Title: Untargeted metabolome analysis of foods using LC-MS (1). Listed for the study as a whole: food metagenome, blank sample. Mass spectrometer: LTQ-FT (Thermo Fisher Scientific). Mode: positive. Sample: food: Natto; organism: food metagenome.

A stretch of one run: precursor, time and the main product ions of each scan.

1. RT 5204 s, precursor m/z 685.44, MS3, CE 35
227.1725 : 18.8%, 228.8635 : 20.6%, 269.3280 : 9.5%, 283.1048 : 18.6%, 326.6432 : 8.8%, 395.2083 : 19.2%, 423.3262 : 33.4%, 441.3583 : 100.0%, 483.6194 : 14.4%, 508.3130 : 47.8%, 509.1620 : 19.5%, 526.6900 : 10.4%, 536.2972 : 23.6%, 554.5067 : 36.4%, 568.3384 : 9.4%, 572.2748 : 22.1%, 639.2571 : 11.8%, 667.3639 : 13.3%

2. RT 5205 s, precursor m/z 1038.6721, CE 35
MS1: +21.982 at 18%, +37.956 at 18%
502.5318 : 16.1%, 520.4263 : 60.0%, 536.4261 : 5.2%, 554.4010 : 5.7%, 581.4021 : 8.7%, 679.4659 : 7.1%, 685.4515 : 38.8%, 686.3677 : 100.0%, 749.3457 : 6.9%, 777.0878 : 6.5%, 793.3649 : 6.4%, 795.2676 : 6.0%, 811.3760 : 30.6%, 880.4458 : 27.5%, 890.5348 : 4.7%, 908.5214 : 15.8%, 980.2185 : 8.2%, 1021.7257 : 65.9%

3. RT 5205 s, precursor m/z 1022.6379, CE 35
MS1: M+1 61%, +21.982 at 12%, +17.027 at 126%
451.2753 : 11.3%, 564.2562 : 62.4%, 663.3643 : 100.0%, 685.5858 : 82.3%, 759.7069 : 11.9%, 789.9294 : 23.7%, 821.7665 : 18.1%, 830.5795 : 12.1%, 847.6302 : 18.3%, 852.1812 : 16.7%, 891.4010 : 64.2%, 903.2365 : 17.4%, 913.8322 : 17.6%, 964.3967 : 13.1%, 969.9902 : 13.9%, 986.7346 : 18.3%, 1001.2881 : 17.5%, 1003.3672 : 15.1%

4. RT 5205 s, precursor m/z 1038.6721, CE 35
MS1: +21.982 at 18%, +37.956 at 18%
536.2449 : 6.0%, 562.2561 : 7.2%, 580.4736 : 8.8%, 598.5132 : 7.6%, 649.1096 : 4.2%, 667.5410 : 5.1%, 678.7834 : 4.6%, 679.4149 : 7.9%, 685.4771 : 83.7%, 776.5739 : 4.6%, 810.7225 : 7.3%, 876.6198 : 4.2%, 889.4323 : 4.5%, 907.4888 : 25.6%, 925.6112 : 15.4%, 994.8346 : 8.8%, 1002.8358 : 12.2%, 1020.6923 : 100.0%

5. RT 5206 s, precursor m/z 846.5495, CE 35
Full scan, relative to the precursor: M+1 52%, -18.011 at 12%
445.1417 : 12.2%, 510.5065 : 20.3%, 575.6199 : 7.2%, 661.7430 : 7.8%, 674.9791 : 9.1%, 681.3308 : 8.1%, 685.6055 : 10.3%, 688.4910 : 13.9%, 728.4094 : 7.3%, 778.1099 : 8.6%, 794.3792 : 10.4%, 800.0711 : 27.7%, 800.9155 : 8.6%, 806.7699 : 8.5%, 810.7321 : 41.0%, 827.5084 : 18.7%, 828.5292 : 100.0%, 834.4224 : 9.6%

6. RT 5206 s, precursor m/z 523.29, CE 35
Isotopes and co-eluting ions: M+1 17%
184.0885 : 13.7%, 185.1085 : 4.8%, 186.1028 : 5.4%, 263.1131 : 3.6%, 264.1479 : 6.0%, 338.3292 : 17.7%, 417.1271 : 4.3%, 418.2662 : 6.0%, 504.5145 : 66.2%, 505.3075 : 100.0%

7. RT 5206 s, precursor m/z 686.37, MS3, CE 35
297.1356 : 17.7%, 368.7218 : 44.9%, 410.3543 : 16.5%, 423.2332 : 10.6%, 441.4976 : 27.9%, 483.5600 : 100.0%, 492.1093 : 18.6%, 508.5789 : 41.3%, 537.2908 : 15.9%, 554.4822 : 24.8%, 667.2112 : 31.9%, 668.5823 : 57.1%

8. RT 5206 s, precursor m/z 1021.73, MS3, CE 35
517.2552 : 12.9%, 549.5515 : 42.1%, 599.5171 : 26.0%, 646.2642 : 20.6%, 662.3972 : 33.3%, 667.6978 : 44.0%, 668.3411 : 21.1%, 680.6700 : 27.0%, 685.4341 : 17.7%, 686.6810 : 64.4%, 794.2771 : 29.2%, 795.2690 : 22.0%, 871.9871 : 17.7%, 872.6582 : 16.2%, 890.3009 : 73.8%, 906.5326 : 24.5%, 908.5100 : 70.1%, 1003.6006 : 100.0%

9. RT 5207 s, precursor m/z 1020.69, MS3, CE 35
336.3689 : 20.2%, 480.8496 : 23.9%, 554.4009 : 96.0%, 580.4731 : 63.8%, 663.0892 : 23.4%, 667.4478 : 83.3%, 679.4778 : 42.9%, 685.4757 : 62.5%, 695.4800 : 38.5%, 712.6562 : 23.8%, 774.5289 : 20.5%, 776.6550 : 45.2%, 792.4159 : 32.5%, 889.5505 : 85.1%, 907.4940 : 100.0%, 933.6143 : 24.7%, 1002.2063 : 47.1%, 1002.8391 : 80.2%

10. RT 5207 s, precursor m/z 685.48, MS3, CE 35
227.0522 : 18.6%, 328.0226 : 8.6%, 342.0627 : 19.1%, 360.3686 : 5.8%, 395.2210 : 25.0%, 406.3245 : 6.3%, 423.1261 : 38.2%, 441.3291 : 100.0%, 455.1942 : 11.1%, 459.3135 : 23.6%, 508.0901 : 14.1%, 509.3883 : 16.3%, 526.3414 : 14.6%, 536.3719 : 26.1%, 554.3704 : 56.2%, 568.4089 : 4.3%, 572.6353 : 10.6%, 667.3469 : 13.5%

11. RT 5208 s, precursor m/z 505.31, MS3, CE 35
150.2572 : 11.0%, 154.9332 : 15.4%, 177.1863 : 14.6%, 180.9190 : 6.3%, 189.3943 : 6.1%, 195.9083 : 5.1%, 246.3348 : 47.6%, 263.2012 : 45.4%, 264.1487 : 100.0%, 321.3829 : 10.0%, 335.5151 : 4.4%, 336.1487 : 9.5%, 351.4686 : 8.5%, 417.1285 : 13.8%, 418.2647 : 79.6%, 445.2245 : 18.9%, 446.4953 : 14.2%, 477.4780 : 6.1%

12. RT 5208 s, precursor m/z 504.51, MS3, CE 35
155.0078 : 20.1%, 164.8965 : 5.7%, 175.2086 : 4.1%, 191.0067 : 9.6%, 245.2599 : 43.8%, 246.3962 : 4.7%, 251.0200 : 4.4%, 263.2772 : 74.9%, 264.2581 : 9.3%, 321.2651 : 3.8%, 349.3057 : 3.8%, 350.0273 : 7.3%, 356.3796 : 5.0%, 417.1777 : 45.8%, 445.2126 : 100.0%, 457.7028 : 3.7%

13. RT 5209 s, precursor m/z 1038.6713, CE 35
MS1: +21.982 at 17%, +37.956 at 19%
395.3370 : 5.2%, 441.2805 : 5.0%, 554.4186 : 9.2%, 562.4355 : 5.4%, 598.5674 : 4.3%, 667.4763 : 10.5%, 679.3556 : 6.4%, 685.4308 : 79.1%, 693.5095 : 4.4%, 695.4409 : 4.8%, 794.4655 : 4.6%, 810.5205 : 7.9%, 879.4397 : 8.6%, 889.5354 : 17.8%, 907.5437 : 30.1%, 925.5151 : 13.2%, 1002.6514 : 11.0%, 1020.5325 : 100.0%

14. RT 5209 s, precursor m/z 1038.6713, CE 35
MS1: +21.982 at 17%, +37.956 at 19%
502.4229 : 11.5%, 520.4401 : 48.8%, 562.0736 : 8.0%, 580.2972 : 11.9%, 679.2461 : 11.3%, 685.4240 : 65.1%, 686.4534 : 73.5%, 792.5393 : 7.9%, 811.5319 : 8.5%, 879.6340 : 8.5%, 889.5049 : 7.9%, 890.4771 : 20.0%, 907.3795 : 15.3%, 908.4385 : 21.8%, 1002.7275 : 16.0%, 1003.5540 : 10.2%, 1020.7607 : 47.8%, 1021.6469 : 100.0%

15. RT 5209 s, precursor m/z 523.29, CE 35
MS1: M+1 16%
184.0464 : 9.0%, 185.2394 : 5.1%, 186.0275 : 6.0%, 263.3035 : 3.8%, 264.2939 : 5.1%, 337.3425 : 15.3%, 338.4026 : 19.1%, 417.2209 : 3.5%, 418.3080 : 9.3%, 504.2605 : 90.1%, 505.3059 : 100.0%

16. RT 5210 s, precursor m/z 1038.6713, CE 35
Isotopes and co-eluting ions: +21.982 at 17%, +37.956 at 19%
395.2571 : 9.7%, 502.2969 : 11.4%, 520.3977 : 32.4%, 521.4629 : 28.4%, 537.0637 : 9.8%, 554.2509 : 14.0%, 661.2073 : 9.9%, 685.9269 : 36.0%, 686.7988 : 49.3%, 687.5209 : 27.6%, 891.4541 : 16.1%, 908.5914 : 15.0%, 909.4926 : 18.4%, 927.4115 : 8.7%, 1004.6661 : 35.1%, 1012.1833 : 9.5%, 1021.4811 : 38.3%, 1022.6190 : 100.0%

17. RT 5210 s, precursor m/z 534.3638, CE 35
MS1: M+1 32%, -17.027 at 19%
164.8244 : 3.1%, 245.0530 : 3.7%, 263.2766 : 12.4%, 336.7783 : 7.0%, 337.4033 : 15.4%, 355.1864 : 100.0%, 356.7794 : 3.9%, 403.2513 : 4.4%, 407.2025 : 9.1%, 443.5015 : 3.1%, 499.4869 : 8.4%, 506.5204 : 3.8%, 512.1810 : 4.2%, 516.3198 : 36.3%, 517.0934 : 51.0%, 525.4617 : 3.8%

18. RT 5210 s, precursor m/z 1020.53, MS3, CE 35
441.4666 : 42.9%, 449.1425 : 17.4%, 459.3045 : 45.5%, 619.5660 : 14.4%, 639.6024 : 16.8%, 649.3348 : 16.1%, 667.5981 : 87.6%, 685.5342 : 54.3%, 760.3837 : 19.9%, 776.5835 : 93.9%, 792.1543 : 23.0%, 843.2148 : 17.7%, 861.7302 : 46.7%, 889.4440 : 24.4%, 907.7308 : 38.8%, 974.3521 : 14.3%, 984.5392 : 22.0%, 1002.6851 : 100.0%

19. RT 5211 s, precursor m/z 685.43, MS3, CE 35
328.2202 : 8.1%, 342.2605 : 13.3%, 360.3962 : 6.6%, 395.2413 : 31.4%, 423.1865 : 44.2%, 441.4383 : 100.0%, 455.2395 : 17.3%, 459.2946 : 16.9%, 508.2253 : 24.8%, 509.3091 : 5.8%, 518.7330 : 6.4%, 526.5424 : 13.9%, 536.3262 : 16.1%, 554.2913 : 62.9%, 568.2641 : 20.9%, 572.2547 : 9.2%, 649.5668 : 6.2%, 667.5435 : 36.5%

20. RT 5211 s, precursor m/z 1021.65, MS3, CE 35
537.0356 : 20.0%, 580.4216 : 16.6%, 662.2639 : 25.0%, 663.5470 : 26.5%, 668.5472 : 45.3%, 685.3746 : 32.5%, 748.5404 : 19.9%, 763.3572 : 21.8%, 791.1530 : 16.6%, 792.4803 : 34.4%, 844.6566 : 38.4%, 862.5699 : 59.5%, 872.4218 : 25.4%, 873.5941 : 27.4%, 908.5870 : 20.2%, 993.6587 : 26.2%, 1003.4946 : 100.0%, 1004.1266 : 36.3%

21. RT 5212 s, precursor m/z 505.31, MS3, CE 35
154.9422 : 4.5%, 164.0479 : 4.5%, 245.1541 : 12.8%, 246.2542 : 54.5%, 263.2446 : 62.4%, 264.2437 : 100.0%, 320.0594 : 5.8%, 321.1285 : 5.4%, 351.2949 : 11.7%, 416.9358 : 4.5%, 418.0878 : 54.3%, 444.8384 : 7.5%, 445.5492 : 6.3%, 446.3966 : 11.1%, 459.5623 : 6.8%, 461.3141 : 8.3%, 477.6918 : 8.1%, 487.1017 : 9.7%

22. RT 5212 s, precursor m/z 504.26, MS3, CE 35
245.0259 : 31.7%, 263.2823 : 88.6%, 293.2097 : 21.1%, 295.5012 : 7.2%, 306.9751 : 24.8%, 319.4154 : 18.5%, 417.1450 : 100.0%, 443.7247 : 6.3%, 445.4749 : 74.9%

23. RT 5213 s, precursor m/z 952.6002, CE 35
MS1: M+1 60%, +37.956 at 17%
441.3640 : 7.8%, 508.2085 : 3.6%, 512.2477 : 9.2%, 536.3708 : 4.8%, 554.3755 : 5.1%, 575.3416 : 3.8%, 593.2503 : 4.9%, 611.2349 : 6.5%, 667.4295 : 11.3%, 685.5406 : 100.0%, 708.3933 : 6.9%, 724.4119 : 5.5%, 793.5916 : 15.6%, 821.4990 : 19.5%, 839.4548 : 20.1%, 916.5114 : 8.4%, 924.6583 : 5.0%, 934.4560 : 55.8%

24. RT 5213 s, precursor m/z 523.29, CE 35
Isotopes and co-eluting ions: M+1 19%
184.0161 : 5.5%, 184.9646 : 3.2%, 186.0120 : 3.7%, 263.0988 : 4.0%, 264.2667 : 3.5%, 337.3073 : 7.5%, 338.2975 : 17.6%, 418.2159 : 7.1%, 504.2973 : 61.9%, 505.2234 : 100.0%

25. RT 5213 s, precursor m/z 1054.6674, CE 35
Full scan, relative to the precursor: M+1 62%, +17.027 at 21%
478.9291 : 29.0%, 571.5760 : 13.4%, 599.7617 : 16.2%, 941.1331 : 28.6%, 979.1333 : 17.8%, 992.6599 : 91.0%, 1018.7322 : 20.1%, 1032.0505 : 100.0%

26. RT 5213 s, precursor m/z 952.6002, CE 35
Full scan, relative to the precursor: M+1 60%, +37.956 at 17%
441.3192 : 11.4%, 494.2076 : 7.6%, 512.3376 : 19.1%, 513.4080 : 7.4%, 537.2357 : 11.8%, 593.3310 : 10.3%, 612.4572 : 12.6%, 667.6293 : 7.1%, 668.4814 : 10.0%, 685.4733 : 97.8%, 686.5568 : 100.0%, 793.6337 : 8.7%, 794.4444 : 13.8%, 821.5811 : 8.6%, 822.5317 : 17.1%, 840.5377 : 24.3%, 934.5600 : 25.1%, 935.6127 : 67.0%

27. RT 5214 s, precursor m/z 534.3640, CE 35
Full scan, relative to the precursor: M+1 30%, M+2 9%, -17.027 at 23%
184.0753 : 3.7%, 355.1830 : 100.0%, 460.9011 : 3.5%, 463.5295 : 3.1%, 474.9651 : 3.1%, 485.4676 : 4.6%, 490.6929 : 3.9%, 499.4188 : 20.7%, 516.4970 : 43.6%, 517.1721 : 22.3%

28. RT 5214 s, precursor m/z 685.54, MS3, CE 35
227.1320 : 12.4%, 311.1998 : 6.9%, 326.4523 : 6.7%, 328.0731 : 8.9%, 342.3078 : 7.1%, 395.1190 : 10.0%, 423.2111 : 10.7%, 441.2419 : 100.0%, 455.1357 : 15.5%, 459.3929 : 8.2%, 508.2794 : 25.8%, 509.4690 : 14.6%, 526.6225 : 12.1%, 536.2314 : 31.4%, 554.3072 : 38.7%, 568.3112 : 9.4%, 649.5234 : 11.3%, 667.3635 : 41.9%

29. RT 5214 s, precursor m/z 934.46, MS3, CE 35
324.9592 : 59.6%, 437.1420 : 13.8%, 466.5042 : 55.2%, 494.1188 : 20.7%, 550.2145 : 37.7%, 593.1871 : 11.7%, 607.1407 : 9.9%, 667.5075 : 74.7%, 690.3051 : 27.9%, 706.3246 : 48.5%, 775.6950 : 88.2%, 803.6314 : 12.9%, 821.5479 : 31.3%, 845.5610 : 16.7%, 878.4026 : 84.6%, 888.5579 : 12.9%, 906.5529 : 68.4%, 916.2990 : 100.0%

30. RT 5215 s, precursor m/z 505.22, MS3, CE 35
154.9778 : 9.5%, 164.1691 : 4.4%, 208.3589 : 3.6%, 245.3054 : 6.4%, 246.2780 : 28.0%, 252.8910 : 4.5%, 263.0529 : 17.9%, 264.2055 : 100.0%, 351.5918 : 12.6%, 402.2111 : 5.7%, 417.2950 : 6.4%, 418.3139 : 39.5%, 444.3516 : 3.1%, 445.4923 : 21.0%, 477.0690 : 4.5%

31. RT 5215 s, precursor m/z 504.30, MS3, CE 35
201.1128 : 80.5%, 252.9993 : 100.0%, 263.2236 : 58.3%, 445.2904 : 30.4%, 460.4265 : 34.8%

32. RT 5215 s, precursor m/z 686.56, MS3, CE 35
329.3547 : 26.4%, 343.0083 : 37.6%, 395.0914 : 24.6%, 422.8278 : 25.8%, 423.4321 : 11.9%, 424.0654 : 18.2%, 439.3190 : 21.6%, 441.4012 : 56.0%, 442.4660 : 100.0%, 459.3344 : 29.8%, 508.0737 : 18.2%, 509.2663 : 37.6%, 537.2531 : 14.8%, 554.2779 : 36.7%, 555.3715 : 82.4%, 569.2889 : 22.9%, 640.5664 : 13.1%, 668.5391 : 52.9%

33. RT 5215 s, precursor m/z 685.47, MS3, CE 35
227.0902 : 20.4%, 341.9590 : 8.9%, 395.0588 : 7.0%, 411.3706 : 5.3%, 423.0807 : 16.1%, 437.2613 : 14.2%, 441.2721 : 100.0%, 455.0902 : 10.1%, 459.3166 : 11.4%, 507.9881 : 11.6%, 508.5906 : 5.9%, 526.3046 : 16.5%, 536.3026 : 11.4%, 540.4100 : 5.3%, 554.4413 : 34.4%, 568.2670 : 10.3%, 622.4182 : 4.2%, 667.5677 : 14.1%

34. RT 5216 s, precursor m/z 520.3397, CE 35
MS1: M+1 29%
184.0840 : 82.0%, 502.4474 : 100.0%

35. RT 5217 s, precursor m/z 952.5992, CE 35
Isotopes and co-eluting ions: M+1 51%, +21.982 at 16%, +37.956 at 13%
441.3216 : 6.9%, 512.2245 : 8.5%, 536.2756 : 4.7%, 554.3506 : 6.2%, 611.4051 : 8.3%, 667.4811 : 8.4%, 685.5097 : 100.0%, 708.3808 : 3.3%, 724.5747 : 5.7%, 793.2603 : 9.0%, 821.3748 : 17.6%, 839.3799 : 16.2%, 916.5138 : 4.7%, 924.5029 : 3.4%, 934.5044 : 55.2%

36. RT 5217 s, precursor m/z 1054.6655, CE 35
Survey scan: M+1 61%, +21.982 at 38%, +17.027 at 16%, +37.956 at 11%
430.3677 : 27.7%, 753.0166 : 20.0%, 794.6349 : 47.8%, 879.3936 : 94.9%, 895.5310 : 98.0%, 963.4261 : 100.0%

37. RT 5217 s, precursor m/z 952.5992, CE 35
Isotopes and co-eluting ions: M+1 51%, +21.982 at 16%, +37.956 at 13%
441.0527 : 14.2%, 512.1905 : 15.0%, 513.1455 : 10.2%, 555.4354 : 12.2%, 611.4879 : 13.4%, 612.1920 : 10.1%, 668.5428 : 10.6%, 685.4409 : 100.0%, 686.5833 : 92.5%, 708.6041 : 10.7%, 709.3937 : 10.8%, 725.5191 : 13.1%, 727.3283 : 10.9%, 794.2245 : 11.5%, 821.6440 : 17.8%, 822.3994 : 23.2%, 840.4230 : 11.7%, 935.6968 : 60.0%

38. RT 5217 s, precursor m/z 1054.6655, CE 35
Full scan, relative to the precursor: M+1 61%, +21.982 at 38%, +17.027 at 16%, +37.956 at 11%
342.1351 : 30.8%, 384.4662 : 42.5%, 575.7369 : 37.3%, 684.7423 : 33.3%, 698.5511 : 28.7%, 735.3662 : 43.5%, 801.8627 : 62.1%, 840.4747 : 34.4%, 891.7181 : 35.8%, 916.9246 : 29.2%, 937.9445 : 22.6%, 955.7528 : 42.8%, 977.5814 : 44.5%, 980.1318 : 52.7%, 994.9987 : 62.8%, 1011.7141 : 33.8%, 1037.4373 : 100.0%, 1046.2456 : 71.3%

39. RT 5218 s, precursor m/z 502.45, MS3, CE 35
307.1137 : 3.5%, 443.3484 : 100.0%

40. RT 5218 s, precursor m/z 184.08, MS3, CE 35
59.9310 : 12.0%, 85.9514 : 100.0%, 124.9064 : 46.6%

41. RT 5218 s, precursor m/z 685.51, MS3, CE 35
199.2862 : 5.4%, 227.0765 : 22.2%, 229.0062 : 6.4%, 245.0708 : 9.4%, 342.2145 : 10.6%, 395.1935 : 17.9%, 423.2396 : 21.6%, 427.3156 : 9.4%, 441.3015 : 100.0%, 455.2823 : 23.4%, 459.1300 : 22.8%, 507.7170 : 12.8%, 526.2902 : 26.6%, 536.4457 : 25.6%, 554.3427 : 57.3%, 582.1567 : 5.4%, 635.4578 : 7.3%, 667.4398 : 17.6%

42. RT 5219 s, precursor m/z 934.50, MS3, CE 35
335.0102 : 8.3%, 352.4058 : 5.5%, 476.0834 : 24.2%, 528.5079 : 5.2%, 536.5013 : 4.7%, 554.3692 : 8.5%, 575.4596 : 21.0%, 622.1494 : 10.3%, 667.5023 : 100.0%, 690.3714 : 16.8%, 706.5041 : 17.3%, 722.5933 : 5.4%, 775.3542 : 22.4%, 803.4575 : 17.3%, 821.4893 : 15.7%, 835.3561 : 7.4%, 906.5190 : 25.4%, 916.5746 : 33.0%

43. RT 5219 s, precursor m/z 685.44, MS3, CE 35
229.2761 : 14.7%, 296.0984 : 27.2%, 326.2166 : 17.7%, 328.3294 : 50.3%, 340.7244 : 10.3%, 341.8619 : 12.1%, 395.3365 : 32.4%, 413.4013 : 27.5%, 423.3204 : 39.1%, 441.3738 : 79.0%, 455.5501 : 13.1%, 459.5679 : 10.3%, 508.0681 : 49.6%, 536.1558 : 29.2%, 554.4437 : 91.3%, 568.2136 : 21.7%, 649.7349 : 18.8%, 667.6036 : 100.0%

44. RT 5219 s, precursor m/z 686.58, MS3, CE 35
227.0507 : 15.8%, 295.8875 : 10.0%, 297.0835 : 14.7%, 343.3249 : 8.7%, 395.5296 : 25.6%, 396.2542 : 55.6%, 423.1250 : 13.9%, 424.1757 : 15.4%, 441.2045 : 50.5%, 442.3220 : 100.0%, 456.3156 : 63.1%, 509.4788 : 63.6%, 527.3113 : 16.2%, 537.4676 : 13.2%, 554.3241 : 8.5%, 555.1988 : 80.2%, 650.4524 : 18.9%, 668.7322 : 28.6%

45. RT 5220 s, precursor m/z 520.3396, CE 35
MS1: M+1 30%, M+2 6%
184.0775 : 75.8%, 502.4113 : 100.0%

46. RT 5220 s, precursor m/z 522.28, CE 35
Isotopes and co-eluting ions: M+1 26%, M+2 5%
184.0017 : 16.0%, 185.0090 : 4.1%, 263.2523 : 7.3%, 337.3335 : 24.1%, 417.1606 : 9.0%, 503.6059 : 48.0%, 504.3254 : 100.0%

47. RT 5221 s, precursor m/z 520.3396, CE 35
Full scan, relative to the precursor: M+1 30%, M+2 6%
184.0865 : 73.0%, 185.0201 : 4.5%, 502.4442 : 100.0%, 503.4155 : 35.8%

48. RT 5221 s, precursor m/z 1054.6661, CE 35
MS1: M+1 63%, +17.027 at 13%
300.7312 : 21.7%, 312.0713 : 46.0%, 561.4073 : 65.8%, 599.7356 : 44.9%, 629.1282 : 100.0%, 665.6606 : 94.8%, 677.3441 : 35.2%, 685.1740 : 31.3%, 723.2355 : 80.0%, 734.2861 : 35.2%, 755.0288 : 88.9%, 831.1450 : 65.0%, 842.5668 : 28.2%, 906.5934 : 34.3%, 941.2719 : 56.5%, 994.6606 : 59.2%, 1036.5699 : 78.0%

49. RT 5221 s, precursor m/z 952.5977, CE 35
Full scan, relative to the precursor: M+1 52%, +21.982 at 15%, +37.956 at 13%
441.2613 : 6.5%, 512.1927 : 4.6%, 536.3130 : 3.8%, 554.3928 : 3.2%, 593.3256 : 9.9%, 611.4123 : 6.3%, 625.2380 : 3.5%, 639.3990 : 3.7%, 667.4893 : 6.4%, 685.5203 : 100.0%, 690.5641 : 3.2%, 724.4299 : 8.7%, 726.3751 : 9.6%, 793.3353 : 12.9%, 821.4329 : 15.0%, 839.3876 : 13.0%, 916.4501 : 3.4%, 934.6339 : 40.4%

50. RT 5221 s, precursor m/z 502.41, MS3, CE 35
163.0715 : 3.1%, 443.3600 : 100.0%

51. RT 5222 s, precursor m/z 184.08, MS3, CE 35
60.1035 : 5.1%, 70.9431 : 3.1%, 86.0179 : 100.0%, 104.1058 : 5.4%, 124.9230 : 32.8%, 166.0641 : 6.9%

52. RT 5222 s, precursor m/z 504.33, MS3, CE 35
155.0328 : 5.9%, 245.3104 : 29.8%, 263.2850 : 100.0%, 321.1870 : 4.6%, 350.4335 : 5.4%, 417.1301 : 42.9%, 444.2621 : 8.3%, 445.3927 : 3.6%, 476.4870 : 10.9%

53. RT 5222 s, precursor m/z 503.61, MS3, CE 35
154.9770 : 12.2%, 181.1402 : 5.6%, 245.1909 : 31.4%, 263.3079 : 74.5%, 332.8150 : 6.2%, 378.5936 : 3.4%, 406.3861 : 6.6%, 417.1654 : 32.9%, 443.2424 : 11.7%, 444.4153 : 100.0%, 445.4604 : 14.8%, 458.2469 : 5.1%, 476.5342 : 22.1%, 486.2675 : 3.1%

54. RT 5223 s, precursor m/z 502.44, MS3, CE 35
307.3016 : 4.1%, 443.2984 : 100.0%, 444.4393 : 20.8%

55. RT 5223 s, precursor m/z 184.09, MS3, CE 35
59.9672 : 9.6%, 85.9434 : 100.0%, 124.9634 : 45.7%

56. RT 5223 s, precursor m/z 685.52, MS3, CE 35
296.1344 : 23.1%, 328.1353 : 25.0%, 396.4407 : 13.0%, 423.2401 : 48.5%, 439.1981 : 13.3%, 441.2688 : 100.0%, 455.2104 : 13.0%, 459.4628 : 17.7%, 508.1091 : 61.9%, 509.3843 : 26.1%, 526.5290 : 24.2%, 536.1021 : 12.6%, 554.2861 : 76.4%, 568.3782 : 16.2%, 572.2853 : 14.4%, 622.3947 : 20.3%, 649.3655 : 15.2%, 667.5247 : 47.2%

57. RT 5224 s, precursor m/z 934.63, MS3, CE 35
334.6193 : 13.0%, 476.3268 : 25.8%, 512.3284 : 10.6%, 550.4665 : 12.0%, 575.0248 : 18.5%, 667.4881 : 100.0%, 676.3019 : 10.0%, 690.1860 : 22.5%, 706.5431 : 47.3%, 708.4453 : 9.9%, 747.0498 : 10.7%, 775.2283 : 73.4%, 803.6075 : 47.9%, 820.5938 : 8.4%, 821.6169 : 48.7%, 847.6314 : 18.8%, 906.4659 : 28.3%, 916.5814 : 27.2%

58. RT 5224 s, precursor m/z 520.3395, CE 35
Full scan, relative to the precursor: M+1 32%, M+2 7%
184.0083 : 65.5%, 502.4231 : 100.0%, 510.9221 : 3.3%

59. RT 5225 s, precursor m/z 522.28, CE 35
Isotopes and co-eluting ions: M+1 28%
183.9586 : 9.4%, 263.2432 : 8.1%, 417.1240 : 6.2%, 504.3928 : 100.0%

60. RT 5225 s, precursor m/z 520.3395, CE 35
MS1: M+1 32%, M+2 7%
184.0001 : 95.8%, 185.0698 : 19.7%, 474.8822 : 3.9%, 502.4966 : 86.9%, 503.5403 : 100.0%, 511.7857 : 4.0%

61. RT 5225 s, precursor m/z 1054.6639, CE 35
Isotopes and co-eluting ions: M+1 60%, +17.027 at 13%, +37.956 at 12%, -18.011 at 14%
515.0215 : 45.8%, 599.9535 : 52.2%, 664.2233 : 47.1%, 686.7295 : 71.5%, 760.2982 : 26.3%, 765.4410 : 44.7%, 777.6867 : 95.1%, 821.6289 : 34.9%, 850.9159 : 100.0%, 853.4036 : 35.6%, 890.3408 : 23.3%, 893.6777 : 33.0%, 941.9583 : 34.8%, 969.4785 : 23.5%, 1014.4541 : 30.7%, 1019.7941 : 62.9%, 1029.0020 : 66.6%, 1037.0792 : 64.9%

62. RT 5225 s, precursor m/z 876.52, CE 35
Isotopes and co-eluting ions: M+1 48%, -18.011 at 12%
580.3192 : 8.0%, 606.2717 : 14.4%, 674.7172 : 14.3%, 675.5466 : 95.0%, 678.5802 : 42.6%, 690.6795 : 17.8%, 728.4307 : 8.8%, 736.1807 : 11.0%, 746.4186 : 12.0%, 788.4511 : 66.8%, 817.1568 : 12.0%, 826.9612 : 9.3%, 827.5828 : 10.8%, 830.5516 : 100.0%, 842.3558 : 13.2%, 849.4647 : 20.3%, 857.7462 : 12.6%, 858.5170 : 41.1%

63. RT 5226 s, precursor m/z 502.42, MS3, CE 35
163.0503 : 3.2%, 443.2766 : 100.0%

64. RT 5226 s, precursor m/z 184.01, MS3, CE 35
60.0394 : 7.8%, 70.7354 : 3.3%, 86.0787 : 100.0%, 124.9053 : 40.9%

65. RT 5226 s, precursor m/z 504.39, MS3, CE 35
133.3554 : 3.1%, 154.9811 : 14.0%, 238.7445 : 3.1%, 245.2409 : 34.2%, 263.2646 : 100.0%, 337.2527 : 3.1%, 377.7637 : 4.3%, 416.5450 : 10.8%, 417.3731 : 26.6%, 476.4964 : 7.9%

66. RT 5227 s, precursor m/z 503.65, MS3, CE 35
147.0924 : 4.4%, 165.0708 : 3.3%, 180.9798 : 7.7%, 245.2965 : 38.1%, 263.2364 : 100.0%, 320.4083 : 4.9%, 332.3157 : 3.3%, 346.9432 : 19.2%, 361.0594 : 6.1%, 417.1601 : 44.8%, 443.4616 : 16.7%, 444.2553 : 39.7%, 445.2780 : 13.3%, 476.3176 : 23.3%

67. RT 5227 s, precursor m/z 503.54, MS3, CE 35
162.9710 : 6.4%, 203.5981 : 7.0%, 443.5551 : 59.5%, 444.3409 : 100.0%

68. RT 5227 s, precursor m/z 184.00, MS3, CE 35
59.8008 : 6.5%, 71.0552 : 3.4%, 85.9138 : 100.0%, 124.8687 : 38.7%, 166.0741 : 9.1%

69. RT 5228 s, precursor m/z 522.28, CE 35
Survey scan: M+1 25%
183.9724 : 15.0%, 185.0901 : 3.4%, 263.2746 : 8.9%, 337.3387 : 20.9%, 417.1311 : 7.9%, 503.6596 : 51.0%, 504.3087 : 100.0%

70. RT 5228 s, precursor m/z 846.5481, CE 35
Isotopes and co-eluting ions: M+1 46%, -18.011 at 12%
525.7989 : 11.4%, 583.2032 : 12.7%, 636.0242 : 12.9%, 672.6077 : 15.1%, 683.5250 : 10.4%, 688.6044 : 24.0%, 709.6852 : 9.8%, 714.7986 : 17.7%, 719.4888 : 10.9%, 728.6326 : 14.4%, 775.0605 : 10.8%, 799.4442 : 20.9%, 800.6741 : 34.6%, 802.6910 : 10.4%, 809.8305 : 14.4%, 820.6517 : 17.7%, 827.4819 : 41.2%, 828.6458 : 100.0%

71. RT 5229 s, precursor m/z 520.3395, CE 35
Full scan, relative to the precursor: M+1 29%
184.0629 : 65.0%, 185.0810 : 3.7%, 502.3984 : 100.0%, 503.4226 : 30.8%

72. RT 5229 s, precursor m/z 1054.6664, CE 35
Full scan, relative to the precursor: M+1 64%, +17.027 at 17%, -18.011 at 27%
400.1570 : 10.6%, 484.2591 : 4.3%, 569.5045 : 4.7%, 586.5302 : 11.3%, 660.5395 : 9.6%, 669.6503 : 11.8%, 685.6968 : 4.3%, 771.4815 : 15.9%, 808.6910 : 6.3%, 876.2457 : 8.4%, 912.5300 : 12.7%, 942.6581 : 8.5%, 984.9252 : 10.8%, 1011.7595 : 20.1%, 1037.5939 : 100.0%

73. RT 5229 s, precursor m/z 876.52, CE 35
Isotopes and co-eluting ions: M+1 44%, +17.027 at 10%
442.5279 : 9.5%, 548.3177 : 9.0%, 591.5056 : 13.1%, 674.5013 : 23.6%, 675.3871 : 100.0%, 678.5999 : 58.9%, 686.3905 : 14.0%, 690.4724 : 12.4%, 743.2027 : 7.4%, 747.2862 : 9.0%, 768.6356 : 8.1%, 773.9337 : 16.8%, 776.6759 : 11.7%, 779.4420 : 24.8%, 788.3587 : 58.3%, 830.4875 : 93.0%, 842.4257 : 18.1%, 858.5950 : 82.5%

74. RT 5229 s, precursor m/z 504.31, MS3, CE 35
154.9584 : 7.4%, 245.2551 : 35.1%, 263.1830 : 100.0%, 350.3767 : 9.0%, 417.2397 : 41.4%, 444.4693 : 19.8%, 476.4136 : 6.3%, 486.3067 : 4.6%
